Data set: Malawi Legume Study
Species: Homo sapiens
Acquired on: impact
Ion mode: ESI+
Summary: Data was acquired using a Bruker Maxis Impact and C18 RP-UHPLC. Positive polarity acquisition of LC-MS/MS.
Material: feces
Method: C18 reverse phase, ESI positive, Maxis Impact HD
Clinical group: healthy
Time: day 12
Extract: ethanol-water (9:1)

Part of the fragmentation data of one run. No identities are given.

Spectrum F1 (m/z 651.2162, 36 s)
142.054 (5)
156.023 (5)
248.960 (4)
321.213 (4)
336.223 (4)
336.962 (4)
337.106 (100)
338.104 (27)
339.111 (12)
401.932 (4)
424.974 (5)
449.944 (4)
451.844 (4)
459.862 (4)
475.525 (4)
514.000 (4)
556.068 (4)
622.033 (5)

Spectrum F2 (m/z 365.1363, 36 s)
118.032 (7)
175.019 (11)
176.046 (8)
188.956 (5)
202.016 (10)
205.023 (9)
217.024 (7)
227.113 (6)
257.002 (5)
262.131 (8)
277.920 (9)
310.858 (8)
342.009 (8)
348.156 (5)
357.220 (6)
365.140 (100)

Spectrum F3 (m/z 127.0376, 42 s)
84.960 (22)
97.025 (3)
100.071 (3)
101.057 (2)
109.028 (2)
120.981 (4)
127.039 (100)

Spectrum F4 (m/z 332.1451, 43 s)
80.041 (3)
85.103 (3)
105.033 (13)
123.058 (13)
124.061 (3)
136.062 (5)
149.014 (3)
149.060 (100)
150.062 (8)
168.986 (3)
170.998 (3)
189.881 (3)
227.064 (4)
232.961 (3)
239.039 (3)
273.107 (4)
293.025 (3)
295.193 (4)

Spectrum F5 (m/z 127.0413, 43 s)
80.990 (3)
84.960 (19)
85.964 (3)
100.077 (4)
102.970 (3)
109.064 (5)
115.027 (4)
117.979 (4)
120.973 (5)
125.037 (6)
127.039 (100)

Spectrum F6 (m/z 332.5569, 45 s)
85.027 (2)
105.033 (3)
123.055 (11)
136.054 (2)
137.074 (3)
149.059 (100)
150.065 (11)
151.098 (2)
172.994 (3)
175.051 (3)
183.011 (5)
230.041 (3)
232.082 (3)
234.991 (2)
259.943 (2)
266.915 (3)
309.036 (3)
315.118 (2)

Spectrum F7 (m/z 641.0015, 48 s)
120.984 (70)
270.005 (65)
285.068 (57)
339.924 (65)
380.816 (65)
405.470 (89)
442.849 (68)
444.473 (54)
467.315 (57)
478.461 (57)
501.061 (86)
523.414 (57)
550.477 (65)
559.243 (70)
575.511 (54)
579.981 (51)
593.918 (100)
602.008 (81)

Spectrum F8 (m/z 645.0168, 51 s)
149.057 (38)
261.024 (39)
352.919 (35)
359.052 (42)
395.998 (35)
419.112 (58)
451.069 (33)
483.735 (36)
514.960 (33)
516.438 (33)
527.717 (39)
533.905 (36)
609.281 (32)
634.683 (55)
641.010 (35)
641.524 (36)
641.998 (42)
645.013 (100)

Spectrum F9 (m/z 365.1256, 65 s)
139.035 (50)
149.024 (67)
157.008 (43)
157.061 (46)
236.924 (54)
243.096 (35)
257.002 (43)
273.047 (48)
288.055 (46)
293.955 (59)
297.870 (41)
302.149 (74)
319.166 (54)
331.052 (35)
337.212 (100)
355.216 (61)
363.173 (76)

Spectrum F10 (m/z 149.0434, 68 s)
88.010 (11)
97.988 (12)
102.055 (14)
105.032 (100)
123.012 (14)
130.088 (8)
132.003 (14)

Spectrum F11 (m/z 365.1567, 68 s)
159.034 (56)
198.990 (49)
201.030 (67)
215.025 (58)
221.039 (100)
230.954 (74)
263.161 (42)
285.112 (49)
290.093 (44)
292.958 (60)
298.312 (49)
305.043 (63)
317.878 (58)
319.191 (47)
323.829 (56)
325.981 (37)
358.836 (63)

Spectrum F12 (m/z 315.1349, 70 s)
105.033 (11)
131.005 (2)
149.059 (100)
150.062 (12)
313.202 (3)

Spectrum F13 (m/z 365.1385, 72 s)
101.005 (8)
107.088 (7)
180.107 (8)
180.994 (7)
197.019 (10)
205.876 (9)
226.945 (7)
231.089 (5)
244.099 (7)
276.037 (7)
280.897 (7)
320.990 (7)
337.191 (6)
340.900 (10)
342.895 (7)
358.939 (7)
363.205 (8)
365.137 (100)

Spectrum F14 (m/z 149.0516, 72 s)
96.081 (15)
100.013 (15)
104.963 (13)
105.016 (21)
105.034 (100)
106.032 (13)
130.088 (14)
131.002 (10)
138.985 (10)
147.041 (17)

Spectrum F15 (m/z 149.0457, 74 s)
95.047 (28)
105.035 (100)
105.055 (15)
122.019 (37)
130.009 (22)
130.052 (21)
132.003 (16)
140.030 (20)

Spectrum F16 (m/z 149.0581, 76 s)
77.039 (3)
97.007 (2)
99.006 (3)
105.033 (17)
108.984 (3)
128.957 (5)
149.060 (100)

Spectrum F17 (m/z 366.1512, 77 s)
141.089 (81)
229.186 (57)
279.050 (54)
307.151 (76)
316.082 (70)
319.206 (100)
321.150 (76)
338.209 (54)
348.194 (73)
359.240 (46)

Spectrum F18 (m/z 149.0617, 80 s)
97.002 (3)
99.004 (2)
101.061 (3)
104.011 (3)
105.035 (11)
106.037 (5)
107.046 (3)
114.012 (3)
122.005 (2)
129.043 (3)
131.025 (3)
137.028 (3)
137.986 (3)
149.060 (100)

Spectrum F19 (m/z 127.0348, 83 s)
81.071 (13)
84.083 (8)
84.960 (100)
99.081 (10)
110.059 (9)
120.983 (11)

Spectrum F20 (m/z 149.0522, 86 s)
77.020 (17)
84.045 (24)
105.008 (25)
105.034 (100)
106.032 (24)
115.023 (24)
118.850 (16)
121.964 (17)
122.022 (58)
132.003 (35)
138.003 (26)
139.033 (28)
147.033 (38)

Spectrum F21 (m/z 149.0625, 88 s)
77.040 (2)
84.962 (3)
93.073 (3)
105.031 (23)
110.011 (4)
113.018 (3)
113.968 (4)
124.992 (2)
127.000 (2)
128.018 (2)
132.005 (2)
147.037 (4)
149.061 (100)

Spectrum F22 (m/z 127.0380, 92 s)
84.959 (42)
100.084 (6)
102.970 (12)
108.956 (7)
127.038 (100)

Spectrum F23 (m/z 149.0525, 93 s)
77.042 (23)
81.961 (26)
84.047 (31)
86.059 (21)
92.051 (19)
105.035 (100)
106.035 (31)
131.984 (24)
132.004 (68)
138.054 (27)
139.043 (26)

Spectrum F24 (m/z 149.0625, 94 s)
96.067 (3)
97.989 (2)
105.032 (10)
106.046 (4)
108.007 (3)
116.002 (2)
116.967 (2)
122.017 (2)
124.984 (3)
132.007 (6)
149.061 (100)

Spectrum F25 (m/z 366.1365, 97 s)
151.020 (59)
164.150 (73)
198.004 (44)
219.016 (41)
226.044 (54)
228.011 (56)
249.980 (80)
251.905 (51)
271.995 (100)
282.024 (61)
305.227 (56)
319.153 (39)
321.123 (41)
349.216 (41)
350.927 (39)

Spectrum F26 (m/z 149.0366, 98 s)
80.988 (13)
84.047 (14)
84.962 (10)
95.052 (11)
105.033 (100)
126.029 (13)
130.058 (12)
145.893 (12)
146.995 (27)

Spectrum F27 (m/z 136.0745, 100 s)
95.050 (7)
97.012 (6)
105.031 (15)
105.069 (6)
133.046 (11)
136.076 (100)

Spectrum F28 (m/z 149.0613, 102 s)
84.960 (4)
90.973 (2)
98.020 (3)
105.033 (7)
107.076 (3)
130.082 (2)
131.104 (4)
132.001 (2)
135.983 (3)
136.021 (2)
138.029 (3)
139.036 (3)
149.060 (100)

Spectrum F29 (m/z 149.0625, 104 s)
88.995 (2)
102.056 (3)
105.034 (12)
119.045 (4)
132.004 (2)
140.025 (2)
149.060 (100)

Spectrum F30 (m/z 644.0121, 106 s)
246.975 (5)
250.078 (5)
280.976 (5)
336.900 (5)
341.944 (5)
342.984 (6)
420.849 (5)
445.002 (5)
470.940 (6)
490.844 (5)
518.504 (5)
530.339 (5)
602.039 (5)
606.866 (6)
641.003 (11)
641.513 (5)
642.204 (5)
644.013 (100)

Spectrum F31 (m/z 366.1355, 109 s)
105.037 (24)
202.013 (31)
204.010 (23)
207.058 (27)
219.150 (23)
233.169 (34)
244.978 (22)
245.114 (23)
247.142 (34)
262.027 (29)
265.039 (32)
265.165 (20)
275.103 (23)
275.943 (32)
323.024 (22)
338.411 (31)
348.108 (21)
366.132 (100)

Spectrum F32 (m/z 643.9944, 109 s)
127.050 (40)
173.101 (45)
191.995 (50)
198.011 (55)
245.984 (47)
281.041 (57)
288.031 (55)
310.929 (42)
371.021 (40)
431.090 (42)
451.890 (43)
453.045 (43)
466.496 (43)
500.905 (42)
533.197 (53)
545.580 (43)
602.028 (55)
641.028 (100)

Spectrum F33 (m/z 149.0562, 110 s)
84.043 (4)
95.051 (6)
105.032 (31)
132.105 (4)
132.958 (5)
139.982 (5)
144.051 (6)
149.059 (100)

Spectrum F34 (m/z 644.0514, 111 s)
149.062 (67)
180.071 (58)
279.116 (53)
314.811 (56)
323.361 (56)
337.759 (56)
346.887 (58)
391.898 (46)
413.966 (65)
429.096 (53)
446.844 (56)
455.494 (79)
480.935 (58)
487.958 (53)
537.101 (56)
543.155 (63)
548.418 (72)
640.991 (100)

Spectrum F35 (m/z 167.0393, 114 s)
84.960 (100)
99.081 (7)
102.017 (14)
102.933 (8)
102.970 (17)
116.000 (7)
124.086 (14)
125.990 (15)
130.064 (8)
131.910 (6)
138.993 (6)
143.997 (15)
148.082 (7)
150.028 (9)
151.014 (7)
162.008 (41)
167.042 (6)

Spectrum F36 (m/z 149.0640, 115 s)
81.982 (20)
88.009 (13)
102.044 (18)
105.034 (100)
119.018 (27)
120.951 (14)
130.010 (23)
130.046 (25)
132.105 (23)
139.039 (26)

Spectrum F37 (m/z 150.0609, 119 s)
80.992 (23)
96.018 (36)
105.013 (21)
105.035 (100)
108.987 (20)
122.001 (28)
122.016 (22)
128.015 (17)

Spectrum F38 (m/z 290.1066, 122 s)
84.959 (6)
142.939 (6)
174.041 (10)
176.937 (8)
176.964 (11)
179.946 (7)
185.065 (9)
190.953 (7)
195.017 (13)
205.007 (10)
223.020 (8)
228.061 (9)
230.115 (9)
242.100 (7)
254.138 (7)
257.092 (9)
258.197 (9)
290.105 (100)

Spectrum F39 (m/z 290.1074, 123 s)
83.048 (11)
97.100 (5)
107.085 (7)
126.056 (7)
138.025 (7)
178.974 (7)
194.988 (7)
197.108 (7)
201.952 (6)
208.794 (5)
221.987 (7)
242.102 (15)
243.120 (7)
244.102 (8)
245.002 (8)
246.059 (6)
248.944 (7)
290.107 (100)

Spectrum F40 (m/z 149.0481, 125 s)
105.034 (100)
107.022 (27)
121.023 (23)
125.021 (20)
132.002 (21)

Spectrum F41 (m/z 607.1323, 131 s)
149.035 (5)
169.104 (4)
231.058 (4)
246.177 (5)
249.121 (4)
267.155 (4)
337.105 (100)
338.110 (14)
339.119 (4)
342.680 (4)
363.008 (11)
446.655 (4)
464.940 (3)
488.909 (4)
512.740 (3)
515.902 (5)
570.537 (4)
588.962 (4)

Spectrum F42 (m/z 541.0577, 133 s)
108.044 (14)
147.083 (9)
156.013 (100)
157.015 (8)
181.028 (11)
200.997 (7)
254.053 (7)
267.062 (11)
271.029 (79)
272.033 (17)
273.026 (9)
280.015 (7)
289.970 (9)
290.017 (10)
315.013 (8)
364.018 (8)
466.002 (10)
515.653 (7)

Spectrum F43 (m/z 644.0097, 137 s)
105.033 (6)
149.072 (8)
150.061 (7)
184.944 (6)
231.124 (7)
330.395 (7)
405.354 (7)
415.853 (7)
426.355 (7)
467.397 (11)
502.932 (7)
527.985 (6)
581.213 (6)
602.023 (8)
638.571 (9)
641.034 (8)
641.698 (7)
644.012 (100)

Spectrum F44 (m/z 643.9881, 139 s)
181.176 (32)
217.058 (32)
282.127 (35)
337.104 (32)
425.050 (34)
496.700 (39)
504.247 (33)
504.978 (33)
509.067 (44)
515.031 (37)
515.525 (33)
520.001 (33)
538.624 (56)
542.802 (37)
553.014 (42)
597.487 (33)
602.034 (100)
641.002 (82)

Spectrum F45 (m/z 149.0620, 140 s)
105.031 (100)
130.084 (26)
132.005 (25)
138.937 (25)

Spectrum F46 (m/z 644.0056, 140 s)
226.930 (6)
349.929 (5)
351.967 (5)
379.122 (6)
390.894 (6)
393.030 (6)
416.024 (8)
419.011 (6)
419.409 (8)
426.473 (6)
502.909 (8)
518.010 (6)
525.479 (6)
529.417 (5)
533.927 (6)
576.082 (6)
621.913 (5)
644.011 (100)

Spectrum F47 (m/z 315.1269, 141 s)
95.051 (5)
105.032 (10)
149.028 (2)
149.060 (100)
150.062 (13)
168.114 (3)
169.026 (3)
268.008 (2)
271.065 (3)
282.054 (2)
289.783 (2)
313.199 (2)

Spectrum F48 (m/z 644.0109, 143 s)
142.947 (6)
168.953 (8)
179.002 (12)
310.932 (7)
337.112 (7)
360.055 (6)
376.004 (7)
384.990 (6)
454.941 (8)
467.015 (6)
474.122 (6)
489.476 (7)
511.153 (6)
513.604 (7)
553.109 (7)
625.639 (7)
641.005 (13)
644.010 (100)

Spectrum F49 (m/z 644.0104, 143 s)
127.042 (7)
177.018 (5)
209.932 (6)
245.000 (6)
329.033 (7)
339.220 (7)
344.038 (8)
427.172 (5)
430.091 (10)
433.500 (5)
440.117 (6)
474.955 (6)
515.241 (5)
522.719 (6)
524.174 (5)
538.928 (6)
583.166 (5)
644.012 (100)

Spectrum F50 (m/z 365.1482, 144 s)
89.059 (71)
161.056 (87)
162.052 (61)
169.093 (71)
187.027 (63)
201.088 (92)
217.997 (87)
232.056 (71)
245.010 (74)
247.112 (63)
253.942 (100)
258.136 (63)
282.095 (92)
298.967 (63)
303.998 (87)
311.076 (63)
323.108 (84)
357.233 (63)

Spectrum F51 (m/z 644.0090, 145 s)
190.121 (6)
200.907 (6)
214.927 (8)
228.913 (8)
292.932 (7)
300.982 (6)
322.783 (7)
333.044 (7)
365.136 (8)
425.949 (7)
435.093 (10)
474.557 (7)
478.920 (6)
496.248 (7)
515.557 (8)
552.543 (8)
565.490 (6)
644.013 (100)

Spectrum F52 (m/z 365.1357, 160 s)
102.023 (9)
120.083 (7)
180.106 (6)
194.985 (8)
195.039 (7)
201.003 (6)
201.113 (7)
211.107 (9)
222.902 (7)
228.907 (8)
249.118 (9)
275.062 (7)
276.062 (7)
282.934 (7)
297.103 (7)
323.193 (10)
357.227 (9)
365.138 (100)

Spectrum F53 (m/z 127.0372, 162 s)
84.960 (29)
99.039 (7)
109.064 (5)
127.040 (100)

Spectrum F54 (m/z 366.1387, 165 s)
109.065 (17)
112.994 (15)
132.004 (27)
188.046 (22)
191.071 (21)
195.034 (24)
207.061 (16)
221.077 (21)
245.054 (17)
278.116 (24)
289.952 (21)
305.138 (18)
321.022 (16)
323.228 (24)
337.203 (41)
341.875 (33)
360.907 (21)
366.137 (100)

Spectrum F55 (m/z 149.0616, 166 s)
105.033 (24)
106.037 (5)
122.021 (6)
130.006 (6)
132.099 (5)
149.059 (100)

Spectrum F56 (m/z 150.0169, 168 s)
91.042 (15)
105.034 (100)
106.040 (13)
106.956 (14)
128.013 (11)
132.004 (48)
140.005 (10)
150.014 (98)

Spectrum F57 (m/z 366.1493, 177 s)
98.983 (86)
163.065 (74)
175.089 (62)
184.042 (60)
205.038 (57)
224.106 (57)
226.922 (60)
250.219 (79)
267.000 (69)
270.952 (62)
274.086 (64)
275.862 (74)
281.180 (98)
283.035 (76)
297.131 (57)
319.209 (71)
329.107 (69)
340.226 (100)

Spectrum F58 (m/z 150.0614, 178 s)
99.004 (26)
102.943 (19)
105.032 (100)
106.031 (26)
122.019 (73)
137.030 (27)
146.036 (29)
150.059 (64)

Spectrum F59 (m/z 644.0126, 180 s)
196.091 (10)
208.926 (11)
271.092 (10)
275.119 (8)
299.134 (11)
337.069 (9)
345.106 (9)
356.926 (9)
396.112 (10)
500.907 (9)
502.124 (9)
502.944 (10)
541.932 (10)
555.189 (10)
598.992 (8)
641.525 (11)
642.302 (12)
644.011 (100)

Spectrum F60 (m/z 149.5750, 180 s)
88.012 (39)
105.032 (100)
106.037 (28)
116.001 (39)
122.019 (68)
128.025 (42)
132.102 (49)
